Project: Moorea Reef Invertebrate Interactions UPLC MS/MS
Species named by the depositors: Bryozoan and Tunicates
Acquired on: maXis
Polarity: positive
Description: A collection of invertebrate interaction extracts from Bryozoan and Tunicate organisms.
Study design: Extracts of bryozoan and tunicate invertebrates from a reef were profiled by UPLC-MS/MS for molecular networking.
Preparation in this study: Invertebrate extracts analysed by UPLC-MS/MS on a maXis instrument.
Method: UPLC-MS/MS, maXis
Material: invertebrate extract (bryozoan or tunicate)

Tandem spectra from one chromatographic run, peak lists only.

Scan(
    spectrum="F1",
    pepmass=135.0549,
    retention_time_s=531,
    peak_list=[(117.0486,45),(120.0783,39),(121.0925,100)]
)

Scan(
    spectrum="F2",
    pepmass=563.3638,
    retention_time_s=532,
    peak_list=[(158.9649,24),(159.1034,25),(179.0701,24),(197.0797,44),(199.1456,29),(213.2351,23),(217.1476,28),(226.9516,47),(236.1234,23),(240.9283,32),(252.9069,23),(257.2672,25),(269.1292,25),(275.1731,24),(296.2317,23),(305.1608,27),(345.2232,27),(389.2454,23),(451.2208,38),(535.2740,25),(560.3895,100),(561.3966,73)]
)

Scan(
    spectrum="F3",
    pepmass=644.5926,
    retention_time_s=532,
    peak_list=[(47.9969,60),(213.0928,73),(228.2415,58),(248.0906,65),(250.2507,64),(260.1348,73),(264.2701,58),(285.2475,57),(300.2890,100),(313.2768,74),(316.2708,57),(322.2518,60),(330.2450,58),(345.3193,58),(362.3031,57),(376.3573,66),(418.8943,57),(509.1460,61),(515.4440,61),(585.4034,66),(641.4913,69),(642.5756,57)]
)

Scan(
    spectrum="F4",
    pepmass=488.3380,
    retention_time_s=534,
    peak_list=[(135.0531,58),(156.0376,61),(216.9161,78),(240.9098,98),(263.1751,78),(276.2431,54),(289.2048,88),(298.9938,63),(308.9048,56),(317.2088,71),(333.3027,78),(368.2025,85),(401.1505,75),(418.1863,83),(418.4344,97),(423.3228,76),(427.8527,54),(428.2477,69),(449.3235,100),(468.3454,69),(484.2843,98),(486.2647,54)]
)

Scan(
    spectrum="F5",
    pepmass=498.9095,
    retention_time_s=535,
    peak_list=[(90.9777,31),(158.9641,68),(165.0511,37),(182.8949,22),(226.9527,100),(227.9802,32),(253.2455,19),(268.2816,27),(271.1692,32),(284.3010,37),(288.2653,26),(309.1660,32),(322.8734,50),(323.2166,21),(340.3477,16),(340.8763,32),(377.1411,18),(385.1790,23),(391.2335,27),(479.5295,34),(496.5067,63),(497.3890,28)]
)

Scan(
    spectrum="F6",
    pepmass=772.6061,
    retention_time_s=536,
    peak_list=[(90.8885,10),(120.0848,13),(121.0763,11),(164.0035,11),(184.0723,100),(185.0772,11),(226.9512,25),(232.1341,13),(257.2396,13),(310.3036,10),(339.2946,11),(362.9237,34),(362.9734,10),(381.3357,16),(384.9641,10),(385.2462,10),(413.2667,19),(591.5682,22),(592.5726,20),(619.5566,11),(622.5032,12),(718.5302,14)]
)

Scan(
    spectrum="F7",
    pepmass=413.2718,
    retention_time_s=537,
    peak_list=[(112.0464,32),(124.1220,25),(131.0863,29),(159.1185,28),(163.9949,27),(171.0013,39),(175.1091,31),(184.0729,29),(189.0135,58),(197.1286,25),(199.1456,29),(204.0764,25),(225.1749,28),(227.1821,32),(237.0020,25),(301.1399,100),(327.0900,31),(353.2404,24),(357.1915,30),(363.2198,24),(371.1625,29),(393.3411,28)]
)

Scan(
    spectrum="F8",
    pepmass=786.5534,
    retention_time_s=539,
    peak_list=[(125.0025,17),(125.1346,14),(140.0473,16),(164.0067,15),(164.8086,17),(184.0719,100),(185.0736,25),(186.0719,15),(367.3216,19),(392.2849,20),(393.2946,17),(414.2719,31),(604.4935,18),(609.3395,17),(626.7990,14),(632.6392,19),(638.9376,16),(667.5098,14),(685.2363,20),(727.4655,33),(728.4849,16),(784.5309,18)]
)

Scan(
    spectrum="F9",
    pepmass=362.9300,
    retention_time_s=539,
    peak_list=[(90.9816,35),(113.0636,41),(137.0507,41),(158.9639,100),(159.9577,15),(207.1682,28),(210.1216,39),(226.9476,36),(287.1859,26),(289.8989,41),(304.1751,27),(310.2164,30),(342.3065,25),(344.8466,22),(361.1497,27),(361.2177,32),(361.2789,28)]
)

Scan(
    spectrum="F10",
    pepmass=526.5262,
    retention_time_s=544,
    peak_list=[(152.0435,7),(155.0057,7),(187.0824,7),(197.1270,7),(203.8633,7),(210.0147,7),(240.2310,9),(242.2468,11),(256.2646,37),(257.2759,15),(270.2805,19),(271.2730,14),(274.2728,7),(283.2615,100),(284.2678,12),(297.2782,30),(298.2858,8),(311.2969,18),(312.2899,11),(357.3186,8),(467.3515,7),(526.5202,30)]
)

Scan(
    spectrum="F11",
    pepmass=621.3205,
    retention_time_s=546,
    peak_list=[(94.0479,11),(187.1067,16),(193.0393,13),(212.1645,11),(215.1436,33),(223.0507,21),(271.2049,30),(274.7309,11),(278.1336,11),(279.1129,33),(280.1158,16),(297.1258,18),(312.3318,11),(321.0305,18),(335.1739,21),(453.1218,37),(484.9844,11),(509.1855,100),(510.1899,45),(510.2441,12),(511.1899,14),(565.2402,21)]
)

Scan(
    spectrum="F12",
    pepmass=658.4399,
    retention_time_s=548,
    peak_list=[(140.0518,28),(141.9531,27),(230.1536,28),(253.9898,33),(265.2766,27),(274.1413,27),(277.1661,29),(466.4189,56),(496.3160,28),(502.4943,40),(516.4813,39),(517.4818,45),(518.4934,28),(520.5064,56),(521.5108,33),(522.5278,100),(523.5212,42),(595.2761,29),(630.4337,30),(638.0373,28),(656.2620,28),(656.5151,47)]
)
